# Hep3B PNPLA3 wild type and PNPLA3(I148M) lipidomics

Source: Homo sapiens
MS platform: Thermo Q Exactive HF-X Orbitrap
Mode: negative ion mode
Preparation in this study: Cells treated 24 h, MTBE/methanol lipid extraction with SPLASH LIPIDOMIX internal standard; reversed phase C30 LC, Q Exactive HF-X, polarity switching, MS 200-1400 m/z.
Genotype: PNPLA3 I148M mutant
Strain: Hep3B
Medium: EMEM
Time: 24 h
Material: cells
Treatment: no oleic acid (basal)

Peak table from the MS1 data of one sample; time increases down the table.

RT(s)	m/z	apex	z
528	203.060	4.9e4	-
529	1066.653	3.0e5	1
529	802.464	1.7e5	1
529	815.561	1.4e5	1
529	843.559	9.4e4	-
529	893.518	8.8e4	-
529	870.452	7.0e4	-
529	233.930	6.3e4	-
529	769.612	4.5e4	-
530	212.979	3.4e5	-
530	839.618	1.3e5	1
530	220.877	9.8e4	-
530	784.491	8.5e4	-
530	264.934	7.4e4	-
530	743.635	5.7e4	-
530	774.521	5.3e4	-
530	333.095	5.1e4	-
530	226.965	4.2e4	-
531	771.578	1.9e5	1
531	812.585	9.3e4	-
531	719.577	7.9e4	-
531	595.325	5.1e4	-
531	842.631	5.1e4	-
532	271.016	2.8e5	-
532	898.561	1.3e5	-
532	861.593	9.1e4	-
532	430.069	5.9e4	-
532	337.311	4.8e4	-
533	866.556	7.3e4	-
533	682.618	6.1e4	-
533	314.112	5.6e4	-
533	1024.484	5.3e4	-
533	1085.450	4.9e4	-
533	230.986	3.9e4	-
533	387.103	3.9e4	-
533	473.283	1.4e5	1
533	214.376	1.3e5	-
533	819.609	1.0e5	-
533	269.212	5.1e4	-
533	744.596	5.1e4	-
533	1641.045	5.1e4	-
533	771.504	4.4e4	-
534	749.602	2.8e5	1
534	684.461	6.7e4	-
534	819.083	5.9e4	-
534	239.092	5.1e4	-
534	1091.468	4.9e4	-
534	242.176	4.8e4	-
535	955.493	2.1e5	1
535	222.878	1.5e5	-
535	681.615	1.3e5	-
535	1023.480	1.0e5	-
535	949.510	7.8e4	-
535	791.613	7.0e4	-
535	383.353	6.5e4	-
535	761.517	5.6e4	-
535	221.154	5.5e4	-
535	204.940	4.9e4	-
535	211.097	4.6e4	-
535	297.162	4.0e4	-
536	743.487	2.8e5	1
536	904.600	1.6e5	1
536	766.524	1.5e5	1
536	794.555	1.4e5	-
536	407.169	1.3e5	-
536	829.592	1.1e5	1
536	895.549	7.5e4	-
536	315.254	5.5e4	-
536	210.884	5.5e4	-
536	530.310	4.6e4	-
536	302.831	4.6e4	-
537	787.522	2.9e5	1
537	811.583	2.0e5	-
537	552.463	1.1e5	-
537	819.429	1.1e5	-
537	949.472	8.5e4	-
537	743.595	8.0e4	-
537	227.092	7.0e4	-
537	242.994	5.8e4	-
537	312.172	5.7e4	-
537	218.878	5.5e4	-
537	204.880	4.6e4	-
538	922.561	8.9e4	-
538	553.467	8.1e4	-
538	1494.051	4.5e4	-
538	832.507	4.3e4	-
539	841.628	1.0e5	-
539	843.505	9.6e4	-
539	1017.459	5.8e4	-
540	620.451	2.6e5	1
540	796.591	1.0e5	-
540	348.954	5.3e4	-
541	760.515	1.5e5	-
541	710.477	1.4e5	1
541	858.522	7.9e4	-
541	849.494	6.1e4	-
541	789.529	5.8e4	1
541	781.524	4.1e4	-
542	956.562	7.4e4	1
542	844.569	4.5e4	-
